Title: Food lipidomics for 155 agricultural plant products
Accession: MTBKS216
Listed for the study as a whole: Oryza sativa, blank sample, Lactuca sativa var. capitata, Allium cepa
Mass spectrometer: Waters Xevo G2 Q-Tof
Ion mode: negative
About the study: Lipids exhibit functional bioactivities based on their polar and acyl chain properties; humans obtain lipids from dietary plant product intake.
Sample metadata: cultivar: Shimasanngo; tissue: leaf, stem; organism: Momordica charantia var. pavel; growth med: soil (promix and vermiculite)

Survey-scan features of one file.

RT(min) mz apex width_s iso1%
7.75 986.781 3.1e2 2 -
7.75 107.024 3.1e2 2 -
7.75 868.598 2.9e2 3 -
7.75 959.745 6.3e2 2 -
7.75 692.431 2.5e2 2 -
7.75 697.477 2.2e2 2 -
7.76 142.880 2.2e2 2 -
7.76 148.054 2.1e2 2 -
7.77 952.524 2.0e2 3 -
7.77 255.822 3.4e2 2 -
7.77 696.469 2.8e2 2 -
7.78 195.813 7.2e2 2 -
7.78 219.848 5.7e2 6 -
7.78 136.052 3.1e2 1 -
7.78 756.457 3.1e2 1 -
7.78 142.884 3.0e2 2 -
7.78 754.430 5.4e2 3 -
7.78 986.761 3.5e2 3 -
7.78 322.719 2.3e2 7 -
7.78 699.507 2.2e2 4 -
7.78 729.427 2.0e2 3 -
7.79 868.616 3.0e2 4 -
7.79 320.719 2.7e2 3 -
7.80 937.532 4.3e2 5 -
7.80 139.049 2.7e2 2 -
7.80 672.484 2.2e2 1 -
7.80 199.804 4.7e2 5 -
7.81 562.571 4.8e2 2 -
7.81 219.842 2.8e2 3 -
7.81 159.978 2.3e2 3 -
7.81 670.448 6.4e2 7 -
7.81 121.040 2.5e2 8 -
7.81 142.881 2.3e2 2 -
7.81 148.052 3.2e2 1 -
7.81 300.206 2.1e2 8 -
7.82 561.568 4.2e2 2 -
7.82 953.523 3.4e2 4 -
7.82 975.823 2.1e2 4 -
7.83 130.044 2.8e2 5 -
7.83 101.934 2.4e2 7 -
